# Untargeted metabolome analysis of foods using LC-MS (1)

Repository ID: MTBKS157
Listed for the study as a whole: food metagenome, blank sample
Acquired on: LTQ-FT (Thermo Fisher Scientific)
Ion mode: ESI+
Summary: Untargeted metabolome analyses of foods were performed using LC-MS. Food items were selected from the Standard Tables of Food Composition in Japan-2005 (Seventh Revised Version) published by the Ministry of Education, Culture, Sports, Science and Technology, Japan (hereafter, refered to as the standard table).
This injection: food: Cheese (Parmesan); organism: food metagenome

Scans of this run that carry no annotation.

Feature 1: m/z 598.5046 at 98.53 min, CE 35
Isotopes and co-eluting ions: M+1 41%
299.2850 791; 327.3421 298; 355.3717 85; 381.3386 273; 409.4026 182; 411.4147 140; 437.3629 542; 465.4959 999; 581.4613 241

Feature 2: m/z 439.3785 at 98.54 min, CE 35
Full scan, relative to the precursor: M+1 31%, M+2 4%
136.9591 69; 155.0275 413; 183.1331 82; 211.1635 835; 239.2734 109; 265.1177 61; 266.3147 89; 383.3194 891; 420.3914 999; 421.3949 813; 422.3269 294

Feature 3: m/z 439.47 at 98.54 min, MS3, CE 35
126.9055 181; 137.0556 331; 138.9046 86; 150.8201 77; 154.3219 66; 155.0394 823; 183.2360 154; 193.1696 89; 211.0863 999; 220.9255 57; 239.0984 338; 257.3385 73

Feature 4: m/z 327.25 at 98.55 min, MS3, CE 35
98.9272 338; 136.8828 75; 154.9932 999; 183.0205 59

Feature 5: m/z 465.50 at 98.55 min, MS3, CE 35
135.1771 42; 151.1272 59; 153.1099 65; 165.1022 72; 173.0698 59; 176.9589 42; 183.2339 76; 191.1943 347; 201.2695 118; 209.0843 310; 210.6846 63; 218.9490 167; 223.2930 274; 228.8197 51; 229.4701 331; 237.2186 147; 244.1856 82; 247.3342 219; 265.2762 999; 321.4109 220; 345.8930 48; 352.7881 200; 355.6611 42; 391.5872 89

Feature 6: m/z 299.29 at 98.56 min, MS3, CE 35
98.7604 596; 102.8843 123; 127.0624 999; 210.9433 592

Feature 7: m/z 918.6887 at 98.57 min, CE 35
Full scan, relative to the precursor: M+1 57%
262.3080 199; 395.9717 48; 447.1980 88; 546.7751 68; 577.5763 161; 578.5928 115; 579.6309 88; 595.1660 76; 620.3073 163; 636.9181 75; 668.0054 167; 733.5923 221; 750.8460 68; 774.8372 193; 846.9902 136; 851.8143 122; 858.9360 179; 860.3882 322; 876.4929 135; 886.0034 238; 887.2837 122; 902.6537 999; 903.8344 143

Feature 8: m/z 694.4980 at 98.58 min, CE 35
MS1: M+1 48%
607.4524 63; 663.4161 999

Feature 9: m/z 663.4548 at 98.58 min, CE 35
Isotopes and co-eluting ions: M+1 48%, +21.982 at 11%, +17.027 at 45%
495.3364 57; 551.3571 483; 607.3509 999

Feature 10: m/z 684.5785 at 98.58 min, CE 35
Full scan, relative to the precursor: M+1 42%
355.3602 229; 383.3409 133; 397.2465 304; 425.3777 339; 537.4411 156; 565.5724 999; 595.5029 43; 666.5906 40

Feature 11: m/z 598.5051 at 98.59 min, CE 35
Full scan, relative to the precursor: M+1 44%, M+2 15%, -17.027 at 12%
299.2218 773; 327.3077 261; 353.2924 89; 355.3816 178; 381.4048 210; 383.4003 105; 409.4575 225; 411.4462 118; 437.4366 538; 465.3939 999; 580.9190 83; 581.6129 244

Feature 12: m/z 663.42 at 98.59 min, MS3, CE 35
495.3337 59; 551.3422 445; 607.3698 999

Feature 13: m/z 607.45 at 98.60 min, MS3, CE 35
495.3755 221; 551.4900 999

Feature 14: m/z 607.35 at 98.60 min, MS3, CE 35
495.4012 281; 551.4275 999

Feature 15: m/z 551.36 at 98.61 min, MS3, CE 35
495.4057 999

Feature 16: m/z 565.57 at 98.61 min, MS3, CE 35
167.1932 42; 169.0495 60; 179.4192 45; 189.2534 121; 193.2850 94; 203.3388 180; 217.1799 138; 245.2904 389; 253.2455 496; 263.4649 193; 270.7112 460; 281.2655 999; 299.3705 189

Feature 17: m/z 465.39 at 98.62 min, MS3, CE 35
149.2411 149; 155.2425 64; 201.3506 294; 229.1457 184; 247.3861 316; 255.0500 52; 257.3948 90; 265.3121 999; 334.2410 58

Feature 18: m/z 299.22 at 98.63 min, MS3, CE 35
98.8427 604; 108.7781 999; 112.6750 334; 126.8478 897

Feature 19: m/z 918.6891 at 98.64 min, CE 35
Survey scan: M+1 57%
295.9744 98; 353.1586 91; 388.3954 153; 413.4059 211; 498.8873 159; 510.1323 48; 557.9919 109; 577.1065 180; 578.2333 178; 595.0991 73; 611.1670 59; 650.5350 52; 668.2364 80; 739.5679 129; 800.5085 108; 801.5607 76; 814.5983 80; 834.4823 110; 855.9376 95; 882.5977 45; 901.4848 129; 902.5613 999; 903.2632 178

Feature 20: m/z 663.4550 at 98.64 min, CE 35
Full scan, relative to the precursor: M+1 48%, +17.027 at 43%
495.4127 51; 551.3676 504; 607.3630 999

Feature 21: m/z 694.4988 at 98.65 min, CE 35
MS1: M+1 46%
607.3622 81; 663.3939 999

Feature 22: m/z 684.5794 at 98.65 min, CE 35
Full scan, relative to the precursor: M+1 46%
355.3557 177; 383.3142 165; 397.4055 310; 425.4871 277; 537.4685 129; 565.5729 999; 665.7813 42

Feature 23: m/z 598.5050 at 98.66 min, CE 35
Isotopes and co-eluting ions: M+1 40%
299.2430 741; 327.2451 281; 355.3445 135; 381.4211 139; 409.3677 251; 411.4801 150; 437.3195 707; 465.5294 999; 581.3684 380

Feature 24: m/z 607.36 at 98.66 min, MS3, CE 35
495.3931 326; 551.3536 999

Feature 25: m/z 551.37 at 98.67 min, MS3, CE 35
495.3873 999

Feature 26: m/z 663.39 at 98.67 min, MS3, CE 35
495.3784 63; 551.3065 481; 607.4210 999

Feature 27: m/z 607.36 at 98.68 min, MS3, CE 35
495.4036 450; 551.3370 999

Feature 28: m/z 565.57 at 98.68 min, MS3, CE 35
197.2299 911; 217.2436 185; 232.2402 487; 245.2664 237; 253.1978 644; 263.3345 999; 277.8730 451

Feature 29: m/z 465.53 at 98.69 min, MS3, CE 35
149.2116 140; 154.9992 259; 163.3566 245; 183.0891 453; 185.1290 186; 201.4588 337; 209.3659 119; 229.1854 260; 247.4036 99; 265.3906 999; 293.6548 158; 393.5921 100

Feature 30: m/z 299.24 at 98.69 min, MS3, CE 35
99.0057 879; 126.9718 999

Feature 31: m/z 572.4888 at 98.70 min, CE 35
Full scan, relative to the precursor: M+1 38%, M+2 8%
299.3628 219; 327.3539 539; 355.4181 71; 383.2997 322; 411.4002 130; 423.4531 45; 439.3887 999

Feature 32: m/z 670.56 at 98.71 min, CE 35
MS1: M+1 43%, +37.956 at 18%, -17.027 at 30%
355.3675 190; 383.3947 139; 397.3860 327; 425.3741 215; 537.5399 196; 565.0483 81; 565.6490 999; 653.1048 512

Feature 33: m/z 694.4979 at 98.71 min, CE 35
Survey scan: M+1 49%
607.3749 68; 663.4014 999

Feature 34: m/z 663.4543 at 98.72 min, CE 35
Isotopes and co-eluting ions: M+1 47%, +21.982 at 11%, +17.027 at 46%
495.3508 55; 551.3187 515; 607.3396 999

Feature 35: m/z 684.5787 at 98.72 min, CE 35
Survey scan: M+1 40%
355.2444 244; 383.3782 252; 397.3782 362; 411.2957 59; 425.5056 241; 537.4764 75; 565.4796 999

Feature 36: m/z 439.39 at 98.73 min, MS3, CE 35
126.8383 61; 137.0934 159; 150.7330 76; 154.9532 995; 183.0407 101; 211.1373 999; 239.2071 480; 267.6207 156

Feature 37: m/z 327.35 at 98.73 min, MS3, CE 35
95.0117 111; 99.0559 146; 136.9514 60; 155.0388 999; 182.8222 54

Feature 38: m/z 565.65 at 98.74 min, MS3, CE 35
167.5116 127; 179.1847 77; 185.2534 142; 207.4881 197; 217.2314 222; 219.5750 100; 235.2192 71; 245.2419 999; 249.2114 140; 253.2176 360; 263.3260 273; 271.2548 95; 281.1860 441; 467.3494 80; 473.6515 213

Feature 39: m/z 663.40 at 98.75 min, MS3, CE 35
495.3560 55; 551.3630 583; 607.3538 999

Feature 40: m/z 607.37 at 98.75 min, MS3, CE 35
495.3312 223; 551.4165 999
